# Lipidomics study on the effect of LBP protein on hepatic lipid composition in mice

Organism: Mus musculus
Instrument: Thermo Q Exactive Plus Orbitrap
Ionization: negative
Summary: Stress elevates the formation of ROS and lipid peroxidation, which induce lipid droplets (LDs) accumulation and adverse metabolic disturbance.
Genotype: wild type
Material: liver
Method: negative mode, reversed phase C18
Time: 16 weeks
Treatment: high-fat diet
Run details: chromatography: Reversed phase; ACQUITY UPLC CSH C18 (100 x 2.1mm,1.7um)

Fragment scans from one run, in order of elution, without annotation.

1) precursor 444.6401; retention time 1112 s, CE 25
84.888 Th, 36
110.922 Th, 33
126.903 Th, 1000

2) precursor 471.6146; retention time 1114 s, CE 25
97.064 Th, 140
110.912 Th, 28
113.023 Th, 46
126.904 Th, 41
159.064 Th, 53
168.009 Th, 27
215.091 Th, 54
233.101 Th, 78
255.231 Th, 93
263.918 Th, 22
344.711 Th, 1000
363.989 Th, 24

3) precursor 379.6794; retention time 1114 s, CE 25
126.903 Th, 65
252.776 Th, 1000
379.676 Th, 29

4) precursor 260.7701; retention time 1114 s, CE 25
125.096 Th, 135
126.903 Th, 1000
144.872 Th, 27
187.096 Th, 338
222.841 Th, 27
260.770 Th, 795

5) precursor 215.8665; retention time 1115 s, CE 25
125.871 Th, 772
144.007 Th, 376
157.861 Th, 1000

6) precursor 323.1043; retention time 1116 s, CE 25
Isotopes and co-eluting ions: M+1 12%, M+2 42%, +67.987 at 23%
110.926 Th, 20
126.903 Th, 38
128.860 Th, 21
265.146 Th, 1000
265.179 Th, 32
323.105 Th, 95

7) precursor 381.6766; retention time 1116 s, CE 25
105.847 Th, 28
126.903 Th, 261
254.773 Th, 1000
265.146 Th, 48
323.103 Th, 32
381.675 Th, 68

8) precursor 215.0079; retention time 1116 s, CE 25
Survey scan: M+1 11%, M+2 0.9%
214.958 Th, 6
215.008 Th, 1000
215.056 Th, 7

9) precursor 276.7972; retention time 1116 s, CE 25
92.926 Th, 14
126.903 Th, 377
276.797 Th, 1000

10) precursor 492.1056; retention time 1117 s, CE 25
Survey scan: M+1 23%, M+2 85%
105.121 Th, 23
184.874 Th, 22
202.840 Th, 21
217.864 Th, 23
220.851 Th, 253
456.129 Th, 1000
492.105 Th, 432

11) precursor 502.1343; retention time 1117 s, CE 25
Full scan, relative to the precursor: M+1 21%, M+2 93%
153.184 Th, 46
193.938 Th, 48
220.851 Th, 259
261.244 Th, 63
456.130 Th, 1000

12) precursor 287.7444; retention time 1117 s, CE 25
160.840 Th, 1000
229.839 Th, 26
287.743 Th, 30

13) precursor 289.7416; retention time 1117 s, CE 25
89.884 Th, 20
162.837 Th, 1000
177.911 Th, 115
181.896 Th, 28
221.901 Th, 49
289.741 Th, 28

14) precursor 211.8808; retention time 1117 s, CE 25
126.903 Th, 1000
211.880 Th, 230

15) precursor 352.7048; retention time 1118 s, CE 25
102.947 Th, 24
126.903 Th, 668
134.827 Th, 23
146.937 Th, 102
168.017 Th, 23
218.867 Th, 29
352.705 Th, 1000

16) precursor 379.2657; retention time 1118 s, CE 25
78.980 Th, 177
116.982 Th, 196
126.903 Th, 273
174.954 Th, 1000
184.862 Th, 669
227.253 Th, 637
252.776 Th, 178
277.918 Th, 215
303.191 Th, 171
307.853 Th, 185
376.988 Th, 179

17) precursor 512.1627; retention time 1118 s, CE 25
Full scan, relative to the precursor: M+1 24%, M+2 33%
221.842 Th, 183
378.185 Th, 168
436.148 Th, 1000
454.154 Th, 262
466.156 Th, 578

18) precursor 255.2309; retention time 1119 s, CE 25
79.944 Th, 22
92.947 Th, 23
126.903 Th, 1000
168.026 Th, 23
186.928 Th, 72
187.000 Th, 69
211.133 Th, 38
255.231 Th, 753

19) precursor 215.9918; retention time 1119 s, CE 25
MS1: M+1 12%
125.871 Th, 55
144.007 Th, 20
157.861 Th, 54
215.991 Th, 1000

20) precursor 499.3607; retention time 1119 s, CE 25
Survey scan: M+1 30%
125.095 Th, 934
126.903 Th, 171
169.084 Th, 73
187.096 Th, 520
243.122 Th, 489
255.231 Th, 1000
261.133 Th, 550
265.146 Th, 72
355.912 Th, 76
499.364 Th, 545

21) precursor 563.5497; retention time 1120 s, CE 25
78.662 Th, 34
79.859 Th, 39
87.646 Th, 30
110.243 Th, 33
133.302 Th, 37
398.328 Th, 33
436.646 Th, 1000

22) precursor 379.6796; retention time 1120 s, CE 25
126.903 Th, 71
252.776 Th, 1000
379.683 Th, 51

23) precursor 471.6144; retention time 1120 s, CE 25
97.064 Th, 81
126.903 Th, 41
159.065 Th, 47
215.090 Th, 44
233.101 Th, 43
255.231 Th, 88
344.662 Th, 28
344.711 Th, 1000
344.760 Th, 34

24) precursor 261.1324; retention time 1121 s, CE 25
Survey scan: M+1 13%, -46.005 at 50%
125.095 Th, 319
126.903 Th, 1000
187.096 Th, 720
190.127 Th, 31
261.133 Th, 380

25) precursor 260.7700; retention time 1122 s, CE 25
125.095 Th, 145
126.903 Th, 1000
187.095 Th, 293
222.840 Th, 41
260.770 Th, 824

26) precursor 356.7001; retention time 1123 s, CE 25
94.923 Th, 43
126.903 Th, 908
138.027 Th, 43
144.878 Th, 53
195.098 Th, 43
222.848 Th, 56
310.904 Th, 176
356.700 Th, 1000

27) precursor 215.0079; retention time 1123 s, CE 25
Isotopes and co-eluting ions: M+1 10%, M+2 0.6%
214.959 Th, 6
214.969 Th, 6
215.008 Th, 1000
215.047 Th, 6
215.057 Th, 7

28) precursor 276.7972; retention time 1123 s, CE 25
92.926 Th, 13
126.903 Th, 387
276.797 Th, 1000

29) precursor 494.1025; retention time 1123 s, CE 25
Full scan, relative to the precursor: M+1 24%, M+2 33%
126.903 Th, 55
220.851 Th, 118
221.901 Th, 31
222.848 Th, 195
421.434 Th, 33
456.130 Th, 374
458.127 Th, 1000
494.103 Th, 628

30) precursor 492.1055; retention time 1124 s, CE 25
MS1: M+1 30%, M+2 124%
126.903 Th, 27
217.865 Th, 29
220.851 Th, 209
383.101 Th, 21
456.129 Th, 1000
492.105 Th, 426

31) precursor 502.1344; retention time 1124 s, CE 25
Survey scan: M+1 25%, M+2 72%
92.976 Th, 44
99.119 Th, 44
126.904 Th, 71
220.851 Th, 257
228.778 Th, 68
228.798 Th, 50
313.140 Th, 47
456.129 Th, 1000

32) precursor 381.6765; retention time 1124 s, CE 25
126.903 Th, 206
192.833 Th, 20
254.773 Th, 1000
265.145 Th, 50
323.102 Th, 25
381.677 Th, 36

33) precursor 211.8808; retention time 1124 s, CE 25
126.903 Th, 1000
211.881 Th, 222

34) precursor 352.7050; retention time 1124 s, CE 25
126.903 Th, 707
146.937 Th, 101
154.100 Th, 25
218.867 Th, 46
229.896 Th, 36
234.866 Th, 27
259.895 Th, 27
267.146 Th, 30
352.705 Th, 1000

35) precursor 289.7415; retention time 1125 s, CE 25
162.837 Th, 1000
177.911 Th, 85
221.902 Th, 39
289.741 Th, 50

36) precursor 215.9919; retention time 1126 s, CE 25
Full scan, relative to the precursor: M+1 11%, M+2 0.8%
125.871 Th, 53
144.007 Th, 20
157.861 Th, 46
215.992 Th, 1000

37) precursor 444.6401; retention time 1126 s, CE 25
91.125 Th, 35
93.082 Th, 32
101.065 Th, 32
113.022 Th, 60
126.903 Th, 1000
157.167 Th, 37
160.840 Th, 50
197.224 Th, 35
238.294 Th, 35

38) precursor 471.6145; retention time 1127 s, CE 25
97.064 Th, 155
110.975 Th, 27
113.023 Th, 30
126.903 Th, 47
159.065 Th, 57
215.090 Th, 60
233.101 Th, 45
255.231 Th, 167
328.781 Th, 25
333.044 Th, 30
344.663 Th, 47
344.711 Th, 1000

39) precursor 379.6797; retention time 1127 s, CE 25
126.904 Th, 58
174.954 Th, 33
230.270 Th, 33
252.776 Th, 1000
311.165 Th, 23
368.126 Th, 26
379.680 Th, 60

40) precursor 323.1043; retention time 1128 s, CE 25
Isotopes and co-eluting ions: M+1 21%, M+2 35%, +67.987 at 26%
119.945 Th, 24
126.903 Th, 42
186.858 Th, 30
265.146 Th, 1000
265.194 Th, 30
323.106 Th, 130

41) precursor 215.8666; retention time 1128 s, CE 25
125.871 Th, 667
144.007 Th, 304
157.861 Th, 1000

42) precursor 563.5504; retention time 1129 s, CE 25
126.903 Th, 542
131.139 Th, 446
219.125 Th, 437
436.714 Th, 1000
466.414 Th, 505
466.744 Th, 493
563.551 Th, 621

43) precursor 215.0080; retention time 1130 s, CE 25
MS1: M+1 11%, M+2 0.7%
214.959 Th, 6
215.008 Th, 1000
215.047 Th, 6
215.057 Th, 8

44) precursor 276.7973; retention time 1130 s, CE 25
92.926 Th, 13
126.903 Th, 388
276.797 Th, 1000

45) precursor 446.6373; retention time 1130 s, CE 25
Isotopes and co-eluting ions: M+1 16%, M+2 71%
79.618 Th, 30
123.263 Th, 30
126.903 Th, 532
229.739 Th, 45
446.637 Th, 1000

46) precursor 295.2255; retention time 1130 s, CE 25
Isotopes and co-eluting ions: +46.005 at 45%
92.926 Th, 35
126.902 Th, 35
130.022 Th, 31
212.190 Th, 33
229.819 Th, 66
251.234 Th, 41
295.225 Th, 1000

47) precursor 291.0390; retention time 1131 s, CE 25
126.902 Th, 47
163.838 Th, 57
164.926 Th, 36
291.039 Th, 1000

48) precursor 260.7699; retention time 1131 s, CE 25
90.000 Th, 25
110.937 Th, 29
125.096 Th, 119
126.903 Th, 1000
187.096 Th, 263
187.113 Th, 42
260.770 Th, 767

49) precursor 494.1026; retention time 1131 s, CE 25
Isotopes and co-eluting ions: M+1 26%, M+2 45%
114.127 Th, 25
135.929 Th, 23
220.852 Th, 95
221.900 Th, 40
222.848 Th, 210
242.965 Th, 29
456.129 Th, 403
458.126 Th, 1000
494.103 Th, 576

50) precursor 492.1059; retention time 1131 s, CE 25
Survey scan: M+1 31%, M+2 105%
85.959 Th, 21
101.075 Th, 24
106.047 Th, 22
220.851 Th, 230
456.129 Th, 1000
461.403 Th, 24
492.105 Th, 452

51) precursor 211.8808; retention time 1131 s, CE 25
126.903 Th, 1000
211.881 Th, 219

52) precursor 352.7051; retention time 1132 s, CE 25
80.923 Th, 22
105.145 Th, 23
126.903 Th, 650
146.936 Th, 81
218.866 Th, 28
352.705 Th, 1000

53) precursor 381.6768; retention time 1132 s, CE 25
126.903 Th, 187
254.773 Th, 1000
381.674 Th, 37

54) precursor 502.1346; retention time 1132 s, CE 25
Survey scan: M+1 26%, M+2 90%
220.851 Th, 246
228.789 Th, 61
456.129 Th, 1000

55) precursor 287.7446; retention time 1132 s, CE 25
160.840 Th, 1000
287.743 Th, 38

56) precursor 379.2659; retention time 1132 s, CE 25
126.903 Th, 251
144.876 Th, 202
174.954 Th, 677
184.861 Th, 568
252.775 Th, 1000
332.986 Th, 239
357.753 Th, 183

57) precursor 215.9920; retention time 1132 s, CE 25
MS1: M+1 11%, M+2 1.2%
125.871 Th, 52
144.007 Th, 22
157.861 Th, 49
215.991 Th, 1000

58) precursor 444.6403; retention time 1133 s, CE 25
75.800 Th, 15
113.022 Th, 21
126.903 Th, 486
230.462 Th, 19
268.644 Th, 16
444.640 Th, 1000

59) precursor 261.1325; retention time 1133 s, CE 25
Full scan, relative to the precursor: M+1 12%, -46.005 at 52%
110.930 Th, 35
125.095 Th, 261
126.903 Th, 1000
163.879 Th, 27
168.070 Th, 27
187.096 Th, 670
261.132 Th, 336

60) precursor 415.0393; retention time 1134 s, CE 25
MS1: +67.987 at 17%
90.916 Th, 47
126.903 Th, 1000
265.146 Th, 524
415.040 Th, 199

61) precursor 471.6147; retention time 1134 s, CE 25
97.064 Th, 58
126.904 Th, 29
159.065 Th, 21
215.090 Th, 25
233.101 Th, 39
255.230 Th, 59
344.662 Th, 30
344.711 Th, 1000
344.761 Th, 24

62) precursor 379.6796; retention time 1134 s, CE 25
77.008 Th, 25
84.890 Th, 24
110.067 Th, 21
110.933 Th, 23
126.903 Th, 79
197.215 Th, 22
228.842 Th, 39
252.776 Th, 1000
379.677 Th, 41

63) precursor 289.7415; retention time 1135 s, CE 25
162.837 Th, 1000
177.911 Th, 129
215.127 Th, 25
221.901 Th, 49
281.170 Th, 25
289.740 Th, 34

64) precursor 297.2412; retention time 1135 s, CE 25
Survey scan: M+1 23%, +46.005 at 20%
92.926 Th, 123
102.955 Th, 64
110.921 Th, 16
126.903 Th, 22
205.115 Th, 14
253.217 Th, 14
253.250 Th, 16
297.241 Th, 1000

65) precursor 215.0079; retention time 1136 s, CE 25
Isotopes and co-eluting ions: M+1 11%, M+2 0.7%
214.958 Th, 7
215.008 Th, 1000
215.047 Th, 6
215.056 Th, 8

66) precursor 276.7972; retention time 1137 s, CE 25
92.926 Th, 15
126.903 Th, 390
276.797 Th, 1000

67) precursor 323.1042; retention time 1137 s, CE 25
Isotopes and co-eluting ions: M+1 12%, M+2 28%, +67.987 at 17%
126.903 Th, 35
265.146 Th, 1000
265.179 Th, 33
323.104 Th, 104

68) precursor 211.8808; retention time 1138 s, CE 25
126.903 Th, 1000
211.881 Th, 221

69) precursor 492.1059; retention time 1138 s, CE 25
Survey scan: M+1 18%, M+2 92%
75.003 Th, 22
173.846 Th, 25
220.851 Th, 237
260.805 Th, 23
262.239 Th, 22
287.911 Th, 25
456.129 Th, 1000
492.106 Th, 430

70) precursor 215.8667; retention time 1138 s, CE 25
125.871 Th, 717
144.007 Th, 350
157.861 Th, 1000

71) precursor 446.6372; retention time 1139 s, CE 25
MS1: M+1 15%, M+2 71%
90.094 Th, 80
110.928 Th, 98
126.903 Th, 1000
184.861 Th, 113
197.198 Th, 94
396.939 Th, 95

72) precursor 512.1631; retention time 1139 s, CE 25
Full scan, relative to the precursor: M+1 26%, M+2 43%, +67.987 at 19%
154.114 Th, 175
211.917 Th, 190
436.149 Th, 1000
454.155 Th, 435
466.161 Th, 573

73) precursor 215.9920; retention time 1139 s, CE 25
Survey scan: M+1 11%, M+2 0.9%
125.871 Th, 53
144.007 Th, 21
157.861 Th, 57
215.991 Th, 1000

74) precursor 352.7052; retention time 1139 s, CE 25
102.946 Th, 28
126.903 Th, 780
146.937 Th, 72
218.865 Th, 47
236.876 Th, 32
297.924 Th, 24
352.705 Th, 1000
